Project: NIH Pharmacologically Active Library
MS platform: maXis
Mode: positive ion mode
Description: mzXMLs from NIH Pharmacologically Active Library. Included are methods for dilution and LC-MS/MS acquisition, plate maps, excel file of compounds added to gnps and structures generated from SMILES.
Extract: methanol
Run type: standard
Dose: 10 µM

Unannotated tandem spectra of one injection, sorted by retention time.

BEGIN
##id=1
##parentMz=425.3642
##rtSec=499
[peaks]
123.119: 130
132.086: 147
145.091: 130
149.127: 155
161.087: 206
173.134: 201
181.076: 176
187.981: 143
197.108: 143
200.112: 139
227.173: 134
229.148: 139
252.143: 168
253.932: 130
257.225: 206
263.187: 176
280.048: 193
284.237: 164
295.171: 172
322.180: 143
322.218: 168
338.197: 147
342.055: 189
406.284: 134
422.320: 172
423.185: 176
423.323: 365
425.359: 999
END

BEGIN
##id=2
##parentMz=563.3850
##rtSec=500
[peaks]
123.108: 250
148.110: 310
173.079: 340
184.883: 310
184.918: 333
217.094: 394
226.936: 272
226.957: 257
285.802: 265
290.003: 363
299.182: 272
321.202: 295
374.135: 288
402.793: 288
406.697: 295
413.217: 265
421.406: 333
430.851: 280
433.267: 265
435.067: 340
449.912: 303
489.408: 280
548.488: 386
551.947: 340
560.382: 514
560.448: 386
561.388: 999
561.546: 439
END

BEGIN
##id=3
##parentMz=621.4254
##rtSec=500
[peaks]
129.992: 126
205.954: 129
211.081: 120
216.924: 156
226.948: 153
237.113: 113
266.208: 153
271.157: 116
275.203: 120
282.956: 141
311.297: 129
327.074: 144
340.356: 135
380.133: 175
383.140: 218
409.330: 132
439.211: 116
503.295: 120
505.347: 113
551.327: 120
564.299: 116
575.312: 156
580.445: 150
618.428: 129
618.587: 120
618.637: 126
619.596: 202
621.419: 999
END

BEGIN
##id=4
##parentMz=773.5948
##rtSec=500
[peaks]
158.965: 106
161.100: 113
165.210: 141
187.793: 111
219.173: 999
220.177: 445
221.172: 122
250.134: 106
251.104: 120
254.875: 111
343.160: 104
351.737: 138
397.233: 104
448.297: 106
493.321: 108
501.284: 102
509.344: 171
512.004: 141
522.391: 111
533.324: 102
552.415: 102
556.427: 108
569.716: 122
571.042: 127
762.517: 106
771.485: 106
772.045: 104
773.585: 713
END

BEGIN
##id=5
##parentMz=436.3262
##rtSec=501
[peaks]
100.921: 115
101.083: 115
144.088: 105
159.022: 125
189.099: 119
205.018: 105
234.201: 133
310.201: 109
321.216: 113
325.217: 115
334.980: 105
337.211: 130
350.207: 212
351.218: 130
352.221: 136
364.227: 216
365.235: 366
379.252: 142
380.256: 999
381.261: 229
382.248: 107
405.049: 107
406.272: 247
407.269: 154
412.231: 121
420.292: 465
421.299: 309
430.462: 103
END

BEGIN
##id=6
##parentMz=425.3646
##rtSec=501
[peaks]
144.093: 69
145.057: 90
160.091: 78
189.148: 87
189.173: 87
201.127: 71
209.830: 66
237.128: 75
258.206: 80
269.168: 76
338.222: 146
340.059: 68
349.233: 68
350.256: 68
351.228: 68
361.221: 76
364.232: 87
373.258: 69
382.123: 69
391.254: 132
393.276: 82
393.314: 78
407.289: 302
408.304: 151
422.201: 113
423.201: 128
423.328: 999
423.485: 88
END

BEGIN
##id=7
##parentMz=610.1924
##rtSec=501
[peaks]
131.915: 256
147.065: 421
148.064: 232
149.045: 341
162.132: 246
167.065: 232
184.899: 275
195.118: 256
225.048: 237
239.097: 530
240.093: 303
266.992: 587
271.016: 237
282.054: 402
285.009: 279
286.013: 312
326.999: 346
327.070: 312
345.009: 246
355.072: 999
357.068: 303
384.141: 450
400.986: 431
401.995: 365
415.037: 327
439.195: 355
495.263: 436
552.324: 312
END

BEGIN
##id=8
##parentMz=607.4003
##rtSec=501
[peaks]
109.102: 300
128.953: 433
137.953: 305
149.049: 294
221.085: 372
239.095: 389
265.011: 255
266.999: 855
281.054: 594
283.026: 328
285.010: 450
299.060: 522
327.076: 433
355.070: 838
356.068: 350
362.194: 255
383.138: 549
400.979: 461
401.903: 377
439.203: 655
466.690: 266
495.261: 999
496.246: 294
496.276: 339
604.399: 261
604.707: 322
605.853: 261
607.401: 289
END

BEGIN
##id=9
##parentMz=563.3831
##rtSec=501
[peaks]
91.882: 128
134.093: 128
148.074: 141
207.826: 116
213.133: 116
219.213: 125
241.129: 166
317.188: 116
369.223: 128
380.871: 147
384.422: 97
418.379: 110
454.954: 150
455.374: 144
488.316: 100
506.305: 106
512.269: 106
519.815: 175
522.327: 100
522.373: 110
525.854: 144
559.402: 106
559.468: 100
561.093: 122
561.235: 125
561.389: 796
561.645: 138
563.379: 999
END

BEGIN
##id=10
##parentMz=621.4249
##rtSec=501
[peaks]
178.169: 136
184.951: 154
202.946: 202
238.156: 162
274.253: 180
275.084: 158
282.197: 147
289.136: 147
303.074: 158
303.182: 180
345.220: 132
397.169: 140
439.199: 287
490.328: 191
495.257: 397
495.315: 213
496.256: 165
536.339: 147
549.313: 184
551.324: 147
551.424: 140
583.374: 165
596.897: 136
618.471: 143
618.924: 158
619.063: 136
619.344: 143
621.416: 999
END

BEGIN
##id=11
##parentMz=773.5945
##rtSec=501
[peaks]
123.095: 311
132.989: 347
163.116: 847
176.967: 318
203.141: 601
219.134: 326
219.175: 999
220.166: 413
247.109: 333
249.121: 355
272.183: 384
290.166: 326
294.136: 326
297.185: 449
299.054: 326
409.262: 362
455.272: 333
510.370: 362
511.346: 384
536.316: 326
554.386: 318
592.369: 369
617.395: 384
640.922: 391
655.414: 384
677.450: 369
771.465: 521
771.535: 384
END

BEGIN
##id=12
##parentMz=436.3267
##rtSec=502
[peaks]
177.092: 50
182.144: 50
184.890: 70
299.298: 56
324.195: 126
333.106: 50
350.206: 78
351.219: 229
352.222: 56
364.227: 174
365.232: 137
378.236: 172
379.247: 84
380.257: 999
381.261: 505
395.251: 65
398.230: 58
404.245: 106
404.292: 60
405.260: 51
406.273: 486
407.273: 138
408.289: 63
420.286: 613
421.290: 254
422.300: 67
425.796: 54
433.322: 54
END

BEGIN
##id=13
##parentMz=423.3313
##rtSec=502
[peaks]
105.076: 188
110.096: 195
158.155: 167
167.817: 146
167.987: 164
184.894: 153
185.013: 195
201.124: 150
227.206: 160
250.140: 157
257.154: 146
296.225: 160
308.699: 157
336.193: 184
344.140: 160
347.222: 150
349.220: 303
351.232: 171
365.243: 505
366.246: 306
384.370: 195
385.311: 157
391.252: 331
391.263: 257
393.280: 344
407.291: 999
408.300: 686
420.972: 160
END

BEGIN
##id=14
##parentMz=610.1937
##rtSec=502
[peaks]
149.044: 515
150.044: 246
167.049: 242
221.082: 867
239.095: 343
240.101: 238
266.999: 766
268.981: 330
281.051: 629
285.010: 973
299.061: 286
327.085: 233
355.065: 999
356.070: 484
357.076: 286
359.037: 220
400.983: 264
401.984: 286
416.024: 304
420.996: 304
438.297: 255
439.204: 229
496.241: 269
503.509: 216
550.544: 220
605.920: 233
607.387: 246
608.363: 343
END

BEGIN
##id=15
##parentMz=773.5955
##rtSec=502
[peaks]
67.917: 111
119.087: 130
135.159: 103
163.106: 92
165.169: 98
203.142: 134
219.174: 999
220.174: 103
221.177: 92
225.042: 96
226.966: 96
249.122: 94
265.961: 88
273.156: 96
305.193: 247
355.075: 111
386.222: 94
407.154: 94
409.245: 103
509.332: 209
641.939: 130
648.437: 107
716.138: 101
722.132: 96
737.455: 98
752.901: 101
771.499: 176
773.587: 677
END

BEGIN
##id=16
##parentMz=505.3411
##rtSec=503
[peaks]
132.984: 558
151.143: 661
171.125: 602
184.884: 852
185.108: 617
187.095: 646
191.223: 470
241.172: 661
246.136: 484
265.166: 441
268.136: 441
278.112: 484
315.817: 558
329.202: 470
356.184: 426
385.225: 397
417.248: 441
425.336: 484
429.319: 602
463.298: 661
465.306: 543
497.267: 426
502.277: 500
502.375: 646
502.518: 705
503.323: 999
503.379: 690
503.451: 382
END

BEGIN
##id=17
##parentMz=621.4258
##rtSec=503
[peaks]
106.953: 105
117.089: 118
124.086: 129
130.162: 118
158.962: 96
215.119: 151
221.079: 149
307.214: 96
311.302: 129
329.241: 121
338.343: 107
340.370: 127
344.802: 107
366.238: 118
390.234: 116
402.872: 118
433.303: 110
476.309: 105
487.867: 105
505.341: 135
505.382: 105
509.228: 209
579.342: 116
581.461: 121
585.124: 107
619.409: 217
619.577: 121
621.417: 999
END

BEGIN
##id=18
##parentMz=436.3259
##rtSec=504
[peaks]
129.990: 67
149.056: 79
181.095: 64
184.894: 148
185.888: 59
204.070: 58
233.194: 87
255.100: 63
264.130: 58
324.187: 64
334.222: 66
336.362: 71
338.193: 66
348.326: 59
348.894: 61
350.223: 59
352.282: 88
356.162: 64
358.190: 72
366.262: 80
378.242: 66
380.254: 160
381.251: 72
382.250: 64
383.100: 80
383.341: 71
406.276: 140
436.320: 999
END

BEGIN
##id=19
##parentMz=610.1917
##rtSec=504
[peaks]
106.061: 272
133.083: 230
147.065: 328
149.045: 708
169.101: 244
209.027: 267
221.081: 455
222.086: 366
223.082: 235
239.099: 272
241.092: 230
267.002: 464
268.995: 267
281.050: 689
282.056: 314
285.006: 652
286.007: 361
299.061: 966
300.075: 338
326.964: 235
344.972: 638
355.069: 999
356.068: 403
357.058: 900
374.065: 314
401.988: 253
414.869: 235
607.376: 342
END

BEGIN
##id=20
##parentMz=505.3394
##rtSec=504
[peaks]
122.097: 569
123.119: 407
129.985: 500
131.154: 453
132.920: 384
184.884: 593
215.067: 616
238.153: 581
252.883: 384
271.183: 558
296.335: 546
329.784: 360
338.878: 476
374.242: 360
380.265: 442
391.226: 395
410.241: 546
438.323: 500
446.318: 384
463.304: 360
465.311: 720
467.339: 407
502.359: 720
502.425: 384
502.500: 384
503.264: 384
503.325: 999
503.416: 372
END

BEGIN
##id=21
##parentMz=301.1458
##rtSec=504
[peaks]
91.058: 500
135.116: 500
150.091: 226
157.088: 349
159.108: 320
164.993: 75
184.107: 320
186.122: 320
188.137: 509
196.109: 481
197.119: 311
200.115: 292
202.167: 358
212.097: 339
212.134: 386
212.234: 999
213.133: 415
225.153: 377
230.158: 405
232.116: 415
252.137: 226
259.070: 490
259.172: 113
270.099: 358
270.125: 311
282.160: 405
299.144: 339
299.223: 405
END

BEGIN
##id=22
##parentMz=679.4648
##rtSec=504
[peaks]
120.984: 217
129.979: 208
158.955: 199
215.993: 245
221.228: 204
239.016: 185
256.118: 213
282.150: 199
341.023: 217
351.259: 213
367.184: 199
374.177: 194
376.896: 319
399.138: 185
413.436: 185
417.342: 190
429.303: 245
498.991: 204
510.410: 236
512.270: 222
567.327: 194
583.374: 190
645.333: 296
677.113: 194
677.441: 356
677.467: 301
677.518: 213
679.456: 999
END

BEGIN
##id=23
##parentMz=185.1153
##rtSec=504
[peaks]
60.084: 254
60.962: 227
73.933: 354
98.963: 354
115.060: 545
116.973: 291
117.960: 291
130.079: 509
131.070: 427
138.981: 291
140.046: 345
143.067: 418
144.078: 363
153.058: 427
155.060: 708
156.062: 409
157.078: 454
158.090: 327
168.114: 554
169.005: 127
169.080: 999
170.084: 863
170.100: 472
171.069: 281
171.097: 572
172.077: 472
END

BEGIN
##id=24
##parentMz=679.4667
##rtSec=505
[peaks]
107.970: 113
120.101: 108
147.059: 136
152.131: 152
177.111: 130
225.027: 127
226.954: 108
233.173: 113
274.200: 108
302.209: 116
339.292: 105
339.343: 152
394.413: 113
455.208: 136
456.207: 108
495.264: 113
511.263: 116
557.309: 113
567.322: 158
603.391: 108
619.692: 108
623.382: 163
624.413: 130
676.477: 288
677.175: 149
677.442: 194
677.771: 122
679.463: 999
END

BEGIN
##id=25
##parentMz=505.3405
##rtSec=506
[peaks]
91.056: 485
95.090: 585
107.091: 514
120.086: 414
146.899: 542
164.051: 443
184.121: 600
184.886: 614
225.162: 471
239.180: 428
240.147: 500
251.130: 799
284.223: 757
309.217: 428
313.269: 514
332.242: 457
372.186: 571
393.208: 457
399.787: 443
411.782: 400
421.275: 628
463.274: 457
466.329: 471
483.320: 685
489.263: 500
502.377: 457
503.324: 999
503.385: 799
END

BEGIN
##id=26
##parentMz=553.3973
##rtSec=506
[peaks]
107.976: 107
119.002: 151
122.099: 143
132.983: 104
135.116: 133
184.140: 94
223.067: 133
247.005: 136
256.233: 107
266.991: 104
281.048: 89
299.063: 141
311.278: 110
314.175: 104
369.189: 117
369.203: 102
382.407: 89
389.024: 89
453.431: 156
489.359: 89
507.299: 110
511.652: 136
550.605: 206
550.637: 188
550.676: 89
551.346: 175
551.396: 164
553.394: 999
END

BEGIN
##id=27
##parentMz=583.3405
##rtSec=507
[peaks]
107.085: 745
107.962: 660
149.124: 694
165.167: 779
175.135: 660
189.093: 762
275.282: 627
292.912: 643
305.171: 643
307.850: 999
311.197: 660
329.264: 627
331.166: 762
348.118: 627
372.259: 694
398.312: 694
469.312: 711
476.340: 677
481.397: 694
492.031: 660
518.323: 796
524.363: 796
547.300: 897
566.528: 660
580.397: 762
580.436: 728
581.117: 779
581.401: 643
END

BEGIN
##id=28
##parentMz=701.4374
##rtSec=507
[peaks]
46.010: 109
111.067: 77
119.988: 103
138.091: 73
158.967: 81
184.172: 96
222.185: 122
226.957: 90
229.094: 73
267.004: 83
291.881: 92
312.006: 88
336.212: 109
344.082: 94
408.489: 88
432.327: 79
447.286: 73
464.384: 77
497.321: 77
547.482: 103
574.529: 79
593.383: 83
650.410: 94
686.811: 137
698.119: 96
698.671: 107
699.470: 96
701.431: 999
END

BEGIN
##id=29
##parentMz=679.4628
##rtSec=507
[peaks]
122.096: 245
155.063: 129
184.889: 126
209.254: 147
229.257: 155
230.104: 126
240.885: 132
255.151: 165
255.940: 144
307.138: 132
323.110: 129
381.232: 126
399.130: 227
400.137: 126
439.219: 161
449.224: 132
455.207: 251
456.211: 138
511.256: 356
511.262: 209
512.248: 272
563.354: 126
567.329: 141
568.323: 161
608.442: 144
654.527: 138
677.434: 284
679.464: 999
END

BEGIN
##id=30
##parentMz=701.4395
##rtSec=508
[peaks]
107.964: 767
121.094: 928
133.092: 625
133.982: 821
136.108: 838
156.949: 732
185.105: 785
186.098: 999
193.022: 767
226.947: 678
311.124: 767
349.159: 660
357.087: 642
384.785: 928
456.178: 785
513.460: 642
520.351: 642
525.335: 964
529.453: 714
603.411: 982
660.868: 749
662.091: 982
677.746: 856
686.468: 892
697.641: 821
698.951: 678
699.490: 678
699.624: 660
END

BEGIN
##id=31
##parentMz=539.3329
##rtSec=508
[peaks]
122.097: 105
128.082: 102
129.988: 110
144.930: 98
159.090: 119
165.080: 119
187.155: 95
200.197: 91
227.026: 98
291.888: 110
308.815: 105
335.239: 88
352.880: 110
356.054: 122
369.189: 124
385.152: 112
403.373: 98
408.775: 98
441.211: 324
442.214: 217
496.576: 105
497.277: 999
497.370: 107
498.284: 646
499.280: 155
536.833: 112
537.329: 98
537.417: 172
END

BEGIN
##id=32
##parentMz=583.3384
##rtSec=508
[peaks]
109.104: 247
175.024: 187
184.159: 275
187.158: 196
219.173: 224
243.946: 434
257.982: 187
295.890: 196
311.289: 397
360.193: 224
361.104: 173
363.180: 177
371.165: 173
382.193: 191
391.348: 196
410.326: 201
418.246: 229
431.860: 219
441.219: 401
442.226: 229
474.307: 556
487.315: 168
491.723: 187
497.280: 999
497.339: 247
498.281: 411
580.441: 229
581.364: 383
END

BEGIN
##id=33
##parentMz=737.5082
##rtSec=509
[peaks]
107.966: 234
109.104: 285
176.045: 262
176.153: 229
184.894: 251
213.968: 223
323.103: 229
343.068: 368
399.135: 229
402.838: 234
409.262: 318
451.302: 234
455.201: 301
456.182: 296
468.184: 229
508.336: 285
511.258: 257
512.275: 251
546.365: 234
556.690: 324
585.347: 240
624.403: 234
670.965: 285
701.429: 999
734.444: 240
734.495: 257
735.495: 352
735.858: 234
END

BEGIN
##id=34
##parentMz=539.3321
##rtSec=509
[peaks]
129.988: 48
177.169: 46
187.033: 46
203.139: 37
215.093: 47
235.043: 44
265.141: 41
309.137: 40
319.799: 47
322.084: 40
326.241: 57
365.166: 38
367.158: 39
386.148: 39
408.224: 59
441.212: 247
442.218: 187
467.301: 37
497.278: 999
497.517: 50
497.805: 54
498.282: 295
499.277: 61
499.393: 55
515.286: 39
537.332: 83
537.426: 57
539.326: 103
END

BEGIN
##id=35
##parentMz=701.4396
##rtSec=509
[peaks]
118.092: 628
154.030: 842
185.118: 699
188.082: 528
188.968: 642
190.085: 557
218.922: 614
226.953: 942
229.101: 557
251.041: 642
300.050: 528
355.067: 671
364.352: 542
407.790: 614
409.262: 728
430.946: 685
460.263: 699
497.961: 657
545.872: 585
549.407: 528
553.379: 542
590.066: 999
592.045: 799
632.421: 571
641.432: 542
641.517: 542
669.455: 685
699.598: 571
END

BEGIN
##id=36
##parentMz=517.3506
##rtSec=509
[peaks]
47.961: 145
54.023: 197
67.054: 145
123.051: 160
133.083: 204
145.101: 163
147.117: 167
148.118: 156
148.928: 149
177.164: 145
196.148: 200
243.912: 186
251.045: 999
251.174: 149
304.882: 227
307.107: 765
308.130: 215
325.213: 163
347.298: 145
356.941: 193
361.872: 171
363.174: 728
364.086: 152
364.172: 167
365.177: 178
415.219: 234
454.453: 156
515.352: 186
END

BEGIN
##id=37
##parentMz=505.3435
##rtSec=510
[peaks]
121.103: 357
132.088: 299
184.887: 270
185.127: 306
223.147: 445
228.047: 233
300.157: 284
319.215: 212
329.218: 299
346.838: 263
357.351: 226
362.815: 248
399.203: 292
415.267: 343
421.226: 233
422.248: 416
445.314: 255
447.269: 248
463.291: 219
465.255: 241
465.298: 510
465.384: 277
466.419: 336
467.348: 277
474.240: 270
502.327: 314
503.315: 999
503.401: 292
END

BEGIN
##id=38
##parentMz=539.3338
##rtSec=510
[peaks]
115.073: 378
161.137: 450
173.131: 315
184.893: 396
199.161: 414
215.177: 378
283.254: 396
291.789: 396
299.216: 378
308.689: 297
308.801: 324
318.799: 423
343.204: 279
348.300: 468
360.242: 324
441.221: 387
485.396: 378
489.346: 324
497.277: 999
498.280: 549
499.293: 297
499.409: 297
500.281: 288
536.339: 306
537.238: 288
537.335: 477
537.393: 459
537.492: 351
END

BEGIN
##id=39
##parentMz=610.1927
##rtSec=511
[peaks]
147.068: 150
149.045: 373
167.053: 137
221.084: 382
222.084: 144
239.092: 153
239.842: 177
240.045: 134
267.000: 544
268.008: 269
281.049: 360
283.053: 168
285.013: 400
286.012: 244
299.061: 153
301.040: 202
322.859: 156
323.178: 159
355.072: 782
356.064: 287
400.976: 168
401.974: 202
415.046: 144
420.959: 137
469.489: 140
495.826: 153
606.411: 144
608.418: 999
END

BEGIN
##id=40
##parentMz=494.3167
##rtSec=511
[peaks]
105.002: 307
116.012: 269
119.087: 256
127.034: 327
137.040: 307
149.132: 333
168.987: 295
175.169: 282
201.141: 282
202.076: 263
203.087: 352
205.103: 999
206.103: 864
206.168: 288
207.107: 275
218.875: 263
222.138: 448
232.802: 275
242.193: 288
320.133: 327
375.186: 269
391.328: 282
408.767: 263
452.330: 359
453.302: 269
456.313: 295
492.512: 282
494.317: 269
END

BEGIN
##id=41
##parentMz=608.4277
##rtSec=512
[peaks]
147.067: 89
149.041: 81
150.037: 52
167.142: 57
194.904: 52
207.146: 47
221.087: 157
267.002: 130
268.990: 53
281.049: 87
287.007: 50
299.060: 64
327.979: 53
355.071: 186
384.176: 57
400.990: 99
402.976: 53
403.956: 51
443.346: 49
444.209: 54
451.272: 53
482.401: 48
522.354: 58
605.064: 49
605.418: 142
605.544: 48
606.416: 83
608.419: 999
END

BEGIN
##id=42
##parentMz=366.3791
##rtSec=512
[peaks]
100.077: 159
106.067: 155
126.089: 127
132.077: 141
150.074: 145
151.119: 162
151.896: 155
152.134: 127
152.878: 155
172.069: 131
172.168: 184
174.049: 102
182.155: 148
188.137: 95
196.120: 180
197.113: 109
199.971: 184
200.160: 120
203.158: 124
224.156: 124
234.219: 134
240.110: 159
259.089: 113
278.720: 155
282.273: 113
284.294: 999
286.290: 148
286.320: 117
END

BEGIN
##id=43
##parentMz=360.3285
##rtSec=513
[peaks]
123.115: 323
132.081: 330
133.062: 346
135.125: 240
150.093: 346
186.125: 270
188.120: 293
230.143: 458
231.162: 240
235.097: 263
244.164: 210
245.182: 180
246.215: 225
251.114: 428
261.761: 143
268.303: 150
294.183: 158
317.124: 240
317.173: 346
330.156: 113
341.730: 203
342.017: 188
342.271: 300
343.211: 210
343.285: 203
344.248: 263
344.296: 390
358.309: 999
END

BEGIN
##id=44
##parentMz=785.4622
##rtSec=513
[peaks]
108.079: 280
122.098: 999
123.092: 267
184.891: 274
199.083: 255
207.075: 255
228.973: 255
273.699: 242
277.197: 305
357.154: 299
418.762: 414
431.284: 331
438.265: 242
485.291: 344
495.277: 267
541.954: 350
544.728: 305
553.323: 280
561.121: 261
608.425: 248
663.454: 337
709.364: 255
723.561: 280
782.205: 325
782.296: 286
782.520: 560
783.026: 267
783.850: 305
END

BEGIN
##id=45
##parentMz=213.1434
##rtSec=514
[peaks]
47.031: 229
90.124: 299
104.060: 280
127.055: 242
130.051: 299
145.086: 261
154.069: 375
156.066: 267
157.091: 299
165.070: 204
167.080: 185
169.079: 344
170.091: 318
171.105: 439
172.110: 445
178.073: 312
180.074: 229
181.076: 267
183.092: 999
184.099: 223
185.102: 255
194.088: 235
195.102: 312
196.098: 248
198.104: 216
198.121: 274
199.119: 267
200.112: 286
END

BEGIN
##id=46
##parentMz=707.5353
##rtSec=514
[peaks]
91.910: 104
106.061: 102
107.085: 106
121.932: 118
122.096: 999
123.097: 172
124.089: 99
129.995: 106
190.170: 124
202.878: 111
226.943: 104
324.220: 190
362.194: 120
367.375: 122
412.198: 113
418.241: 138
474.307: 527
475.321: 253
496.252: 104
530.386: 147
531.371: 145
586.436: 140
587.449: 102
597.330: 108
603.318: 115
661.456: 102
667.340: 106
686.102: 104
END

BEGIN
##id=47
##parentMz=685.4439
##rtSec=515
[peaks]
197.981: 448
221.083: 471
222.078: 471
225.039: 460
243.946: 551
259.160: 448
285.049: 448
349.661: 482
384.149: 482
415.036: 586
418.416: 506
428.203: 517
445.259: 586
447.753: 540
459.281: 551
474.307: 723
476.319: 839
537.437: 482
586.503: 586
587.433: 792
597.398: 460
608.418: 712
613.337: 540
632.325: 827
654.910: 540
683.371: 460
683.442: 999
683.670: 460
END

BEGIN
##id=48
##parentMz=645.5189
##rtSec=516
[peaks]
155.059: 76
171.045: 102
269.135: 69
294.775: 82
306.107: 66
306.877: 61
360.204: 61
418.249: 63
422.321: 90
438.707: 75
443.057: 61
452.296: 61
474.332: 85
475.307: 61
531.359: 63
586.411: 66
591.342: 85
597.398: 70
607.245: 73
608.419: 999
609.418: 88
612.785: 60
620.906: 67
623.488: 75
642.432: 96
642.758: 79
643.366: 88
643.431: 63
END

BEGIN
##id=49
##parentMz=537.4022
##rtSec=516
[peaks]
148.125: 159
156.074: 101
158.960: 134
161.110: 129
197.843: 83
235.247: 151
238.159: 114
254.999: 83
280.091: 124
299.244: 96
301.836: 136
336.807: 96
366.148: 98
366.189: 91
370.215: 88
381.800: 83
382.816: 96
404.172: 116
421.393: 83
426.802: 111
469.899: 111
486.506: 91
523.506: 114
528.468: 108
534.750: 108
535.219: 93
535.330: 172
537.395: 999
END

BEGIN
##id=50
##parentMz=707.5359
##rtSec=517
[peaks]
50.052: 75
73.911: 90
107.077: 208
111.910: 75
122.096: 999
123.098: 216
124.088: 85
225.045: 83
275.127: 77
289.096: 79
355.254: 80
362.182: 117
418.246: 180
419.253: 119
474.310: 480
475.317: 189
476.327: 80
530.378: 310
531.385: 103
547.850: 75
586.432: 155
586.643: 77
587.452: 79
637.430: 77
664.338: 82
666.341: 138
705.467: 114
705.511: 88
END

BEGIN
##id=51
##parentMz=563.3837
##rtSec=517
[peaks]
90.977: 98
111.115: 92
140.154: 161
158.960: 135
163.107: 129
207.129: 121
226.960: 123
271.160: 100
277.973: 118
315.065: 89
323.124: 103
324.951: 106
342.158: 92
375.163: 129
381.252: 92
397.105: 118
442.261: 109
452.258: 135
459.311: 132
521.382: 106
524.372: 92
529.333: 115
560.383: 141
560.467: 98
561.320: 132
561.374: 284
561.461: 100
563.377: 999
END
